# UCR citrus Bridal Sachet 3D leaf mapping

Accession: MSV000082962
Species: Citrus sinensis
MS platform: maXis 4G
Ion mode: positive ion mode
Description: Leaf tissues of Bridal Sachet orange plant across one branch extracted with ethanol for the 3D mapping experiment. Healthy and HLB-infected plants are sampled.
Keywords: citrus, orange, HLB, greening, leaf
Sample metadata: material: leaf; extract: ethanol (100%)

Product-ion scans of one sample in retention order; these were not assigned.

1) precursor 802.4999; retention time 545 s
<peaks>
88.041|4
128.948|4
155.067|5
233.193|5
287.155|5
394.214|4
551.303|4
627.217|3
729.414|4
781.521|4
798.538|9
799.552|8
800.716|4
802.499|100
</peaks>

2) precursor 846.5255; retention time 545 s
<peaks>
89.057|11
121.061|8
135.114|8
232.086|8
235.194|9
435.217|10
479.247|8
498.168|10
543.894|10
611.323|15
702.423|9
807.978|11
842.583|14
846.524|100
</peaks>

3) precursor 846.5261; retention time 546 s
<peaks>
192.106|8
223.147|6
287.143|9
351.960|7
375.196|7
419.228|10
448.828|9
773.426|7
808.055|7
842.575|14
843.464|6
843.587|9
844.471|6
846.527|100
</peaks>

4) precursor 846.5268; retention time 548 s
<peaks>
134.086|73
147.084|59
155.075|76
158.961|49
170.075|51
231.178|51
233.047|63
233.074|78
243.121|65
275.967|67
301.164|51
523.245|51
596.319|53
842.572|100
</peaks>

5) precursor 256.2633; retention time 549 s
<peaks>
110.053|12
130.996|11
131.057|9
181.024|8
231.107|13
252.086|11
256.266|100
</peaks>

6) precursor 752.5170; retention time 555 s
<peaks>
89.056|9
121.066|4
133.083|14
147.083|5
149.093|4
165.090|5
221.141|6
233.193|22
277.218|19
441.285|5
623.369|4
735.492|13
736.494|11
752.522|100
</peaks>

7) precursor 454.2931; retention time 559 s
<peaks>
87.031|41
166.090|56
221.135|60
230.145|41
259.234|41
273.250|48
325.172|52
326.193|56
349.212|59
389.711|71
434.113|43
451.296|95
452.300|100
454.294|54
</peaks>

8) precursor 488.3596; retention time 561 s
<peaks>
89.058|14
133.084|21
165.090|13
177.114|11
233.195|18
277.227|6
278.222|6
279.162|5
359.207|40
360.208|8
471.332|100
472.334|29
473.339|5
488.362|63
</peaks>

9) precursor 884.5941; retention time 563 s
<peaks>
87.037|11
89.056|9
121.057|11
133.081|23
140.068|10
177.057|12
233.190|16
277.217|14
369.208|10
463.252|14
556.240|13
641.365|10
868.553|10
884.595|100
</peaks>

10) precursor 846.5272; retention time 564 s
<peaks>
89.054|7
148.027|7
355.274|8
444.837|6
492.306|7
494.994|6
509.282|9
519.424|12
553.775|6
580.717|6
713.348|7
762.598|6
842.574|9
846.526|100
</peaks>

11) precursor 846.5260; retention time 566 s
<peaks>
133.083|6
215.086|8
243.115|5
283.183|5
303.146|5
331.144|5
331.178|5
414.056|5
433.041|5
614.339|5
786.958|5
842.569|9
843.573|6
846.524|100
</peaks>

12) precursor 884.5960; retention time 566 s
<peaks>
89.057|11
90.061|12
91.050|19
149.097|10
167.104|10
233.189|13
235.126|10
237.164|12
289.071|13
544.801|10
757.513|13
793.411|11
867.565|13
884.598|100
</peaks>

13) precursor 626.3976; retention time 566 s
<peaks>
155.067|4
171.063|4
188.067|4
199.092|5
219.089|3
243.123|4
259.118|3
287.150|3
303.146|3
419.225|3
494.289|3
606.416|3
623.446|3
626.395|100
</peaks>

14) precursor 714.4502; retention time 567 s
<peaks>
164.114|3
171.058|4
199.095|5
216.097|3
271.152|6
435.212|3
463.252|4
641.340|3
693.473|3
699.503|3
710.511|3
711.498|5
712.487|4
714.449|100
</peaks>

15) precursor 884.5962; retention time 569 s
<peaks>
123.068|7
175.096|9
177.111|19
233.190|13
277.214|16
297.879|7
354.120|6
454.809|6
500.853|6
532.031|7
755.457|5
766.996|9
868.566|5
884.595|100
</peaks>

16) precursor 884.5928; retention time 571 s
<peaks>
89.059|11
95.081|11
133.082|24
164.118|13
232.894|11
233.189|26
258.908|13
277.220|22
278.220|15
492.782|13
639.350|11
823.051|11
867.571|31
884.591|100
</peaks>

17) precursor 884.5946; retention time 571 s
<peaks>
89.055|8
133.077|5
133.099|5
230.949|4
233.186|15
236.069|3
255.154|5
272.169|3
424.825|3
442.996|3
545.424|6
767.683|4
867.579|9
884.590|100
</peaks>

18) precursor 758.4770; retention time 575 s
<peaks>
147.081|4
155.066|4
215.085|5
262.099|3
276.112|5
287.150|3
347.170|5
455.251|3
523.267|4
551.298|3
737.500|3
754.526|8
755.525|3
758.475|100
</peaks>

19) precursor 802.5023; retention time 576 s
<peaks>
133.089|4
141.065|4
213.109|4
277.224|5
303.160|4
347.162|4
375.206|8
452.772|4
507.276|5
567.312|5
798.542|11
799.549|8
800.557|4
802.502|100
</peaks>

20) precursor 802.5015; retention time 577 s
<peaks>
177.110|5
185.073|6
200.103|7
257.141|6
277.221|5
347.173|5
349.883|5
435.223|5
464.259|5
479.241|5
729.395|5
798.555|17
799.547|5
802.505|100
</peaks>

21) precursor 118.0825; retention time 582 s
<peaks>
116.970|12
117.099|13
117.956|17
117.991|5
118.082|100
</peaks>

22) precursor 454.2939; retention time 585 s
<peaks>
121.063|41
128.940|37
171.064|37
210.118|38
233.188|100
321.248|71
380.030|53
386.738|55
389.215|49
389.723|73
398.182|41
435.358|41
445.281|73
451.304|56
</peaks>

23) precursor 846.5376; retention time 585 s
<peaks>
155.074|8
169.090|8
200.091|7
278.217|8
479.262|10
517.251|7
523.271|9
655.260|7
726.224|7
807.997|10
842.578|19
843.579|8
844.995|7
846.526|100
</peaks>

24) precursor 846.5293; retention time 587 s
<peaks>
89.056|8
133.090|10
195.963|8
233.190|8
260.132|9
271.124|8
271.934|10
391.203|13
713.454|15
808.003|16
842.577|42
843.603|16
844.582|8
846.529|100
</peaks>

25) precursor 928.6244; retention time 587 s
<peaks>
89.055|10
121.063|13
133.084|15
173.096|13
227.130|11
385.928|12
640.213|11
671.406|13
678.278|12
775.250|11
801.085|11
923.990|12
924.027|11
928.622|100
</peaks>

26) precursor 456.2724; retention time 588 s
<peaks>
89.046|9
121.062|13
133.083|12
166.083|11
177.114|9
233.191|12
305.150|9
321.258|9
365.208|9
389.216|25
426.802|9
445.279|24
453.763|13
456.271|100
</peaks>

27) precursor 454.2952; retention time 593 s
<peaks>
80.940|34
89.055|60
133.073|46
144.078|44
166.085|33
177.112|34
209.112|32
240.147|31
270.143|35
282.180|31
389.724|37
435.214|35
451.293|100
452.293|35
</peaks>

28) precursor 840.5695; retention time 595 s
<peaks>
87.035|9
89.056|7
121.061|16
133.083|38
177.112|9
209.117|9
233.194|23
234.194|12
277.217|20
723.779|8
773.428|10
823.549|18
824.548|12
840.579|100
</peaks>

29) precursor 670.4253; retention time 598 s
<peaks>
169.081|2
171.052|2
216.095|3
234.199|3
243.126|3
271.154|4
419.228|4
558.302|3
562.230|3
597.325|3
598.330|3
650.451|4
667.470|9
670.425|100
</peaks>

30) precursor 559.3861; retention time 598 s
<peaks>
89.055|28
121.045|22
121.062|24
128.057|15
133.088|30
177.111|61
209.109|28
221.138|24
233.199|22
277.219|23
321.249|17
447.264|43
552.885|14
559.392|100
</peaks>
